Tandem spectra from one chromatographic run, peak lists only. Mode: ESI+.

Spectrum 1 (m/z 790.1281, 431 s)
184.073;100
185.076;20
762.591;9
784.578;9
186.077;6
763.605;6
124.999;3
788.102;2

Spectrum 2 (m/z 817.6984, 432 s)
759.636;100
184.072;39
758.519;9
634.525;2

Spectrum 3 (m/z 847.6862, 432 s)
789.622;100
184.073;23
788.613;7
760.641;6
764.607;5
185.077;3

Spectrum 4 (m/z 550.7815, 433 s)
534.529;100
264.273;30
298.343;24

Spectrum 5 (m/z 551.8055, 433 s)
534.526;100
264.269;62
516.515;12
282.279;9
252.268;6
504.513;4

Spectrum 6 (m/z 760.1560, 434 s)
184.073;100
185.076;18
742.633;6
125.000;4
758.218;3
741.632;2

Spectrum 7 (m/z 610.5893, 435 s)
610.588;100
575.495;98
59.062;15
593.509;13
338.273;9
313.266;7
369.353;7
339.276;7
312.264;7
337.274;4
264.270;4
552.542;4
534.519;3
311.264;3
501.473;2
593.545;2
534.541;2

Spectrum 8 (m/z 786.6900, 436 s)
184.073;100
185.076;27
768.647;10
784.143;7
124.999;3

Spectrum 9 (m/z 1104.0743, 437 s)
534.525;100
552.533;48
264.267;11
1104.088;8
838.661;7
516.515;3
552.576;2
838.607;2

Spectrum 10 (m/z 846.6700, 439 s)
788.617;100
184.073;13

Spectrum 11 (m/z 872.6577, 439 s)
872.656;100
814.632;52
184.072;13
785.649;6
789.616;6

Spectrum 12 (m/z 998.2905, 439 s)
998.288;100
371.100;15
355.070;13
429.089;11
445.122;11
963.255;10
720.556;6
503.107;6
579.536;5
281.049;5
341.018;4
519.138;2
266.996;1
297.083;1
415.040;1
223.063;1
725.160;1
221.084;1
577.129;1

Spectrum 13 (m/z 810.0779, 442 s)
184.073;100
750.571;53
751.528;45
807.635;44
627.536;36
785.648;28
626.577;25
786.660;17
749.564;14
625.579;9
605.547;7
146.981;6
774.583;6
624.572;5
783.645;4
650.582;4
748.543;4
751.584;4
581.541;4
748.563;3
775.607;3
774.554;3
784.631;3
775.567;3
808.573;3
752.559;3
628.607;2
651.584;2

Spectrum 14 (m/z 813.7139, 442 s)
184.074;100
185.077;39
186.078;14
795.667;10
811.081;6
125.000;3

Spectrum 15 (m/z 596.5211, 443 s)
561.485;100
337.274;33
299.259;31
579.499;7
339.293;4
325.278;4
311.266;2

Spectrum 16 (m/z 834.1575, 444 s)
775.578;100
651.583;55
774.579;45
371.098;43
650.585;36
355.070;27
445.119;20
184.073;15
429.090;15
341.018;8
281.052;7
223.062;5
267.000;3
776.609;3
807.638;3

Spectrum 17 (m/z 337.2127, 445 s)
59.063;100
337.210;45
279.099;3

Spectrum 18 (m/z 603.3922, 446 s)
603.395;100
586.331;59
269.121;53
369.369;47
585.567;39
585.588;39
370.351;31
335.175;15

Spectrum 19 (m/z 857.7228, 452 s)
799.669;100
857.718;40
184.072;13
797.639;4

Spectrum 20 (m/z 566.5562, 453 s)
548.539;100
566.552;24
236.237;23
264.269;19
530.534;10
254.246;5
282.280;4
224.239;3
518.536;3
465.393;2

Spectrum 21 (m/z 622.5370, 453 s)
587.503;100
622.543;34
605.519;10
325.274;10
337.270;10
335.258;3
323.252;2
339.289;2

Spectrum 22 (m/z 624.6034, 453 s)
624.609;100
589.512;43
59.062;20
327.248;8
622.585;7
548.566;6
547.471;6
607.520;6
326.274;5
589.487;4
327.267;4
407.313;4
589.554;4
548.518;3
221.086;3
338.282;2
519.459;2
491.409;2
491.429;2
435.340;2
295.227;2
270.230;2
607.506;2
547.499;2
337.278;1
327.283;1
99.083;1

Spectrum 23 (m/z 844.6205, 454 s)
786.601;100
682.633;20
785.552;17
184.074;9
664.625;9
369.352;8
441.284;4
646.608;3
821.673;3
661.537;2
826.714;2
826.680;2
788.619;2

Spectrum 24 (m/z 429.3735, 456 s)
165.090;100
429.376;69
205.122;6
137.097;4
163.111;3

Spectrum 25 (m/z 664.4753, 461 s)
608.397;100
552.332;72
496.269;70
495.265;27
551.324;22
440.206;17
607.393;12
439.203;10
384.145;5
383.140;4
328.083;2

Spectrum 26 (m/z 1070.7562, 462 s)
663.456;100
1070.745;49
680.471;32
680.504;13
1010.641;9
810.656;5
1010.584;4
809.634;3
809.682;3
495.276;3

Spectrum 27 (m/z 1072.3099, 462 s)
1072.311;100
371.102;16
355.071;15
1037.273;13
445.121;11
429.090;10
503.108;5
281.052;4
341.018;4
519.136;2
577.130;2
297.082;1
221.085;1
267.000;1
415.042;1
223.062;1
667.181;1
295.102;1

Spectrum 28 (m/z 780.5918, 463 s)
780.583;100
389.302;28
392.290;10
639.573;9
512.311;3
721.472;1
184.072;1
597.520;1
466.330;1
762.580;1
358.306;1

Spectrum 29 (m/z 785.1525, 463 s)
184.071;100
123.088;9
185.076;6
760.642;3

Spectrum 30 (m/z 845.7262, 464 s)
787.671;100
845.724;20
184.073;15

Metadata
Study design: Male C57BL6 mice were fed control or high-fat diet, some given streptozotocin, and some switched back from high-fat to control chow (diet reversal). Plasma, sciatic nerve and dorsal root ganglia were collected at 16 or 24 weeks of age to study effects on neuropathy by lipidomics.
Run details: run type: pooled QC
Study: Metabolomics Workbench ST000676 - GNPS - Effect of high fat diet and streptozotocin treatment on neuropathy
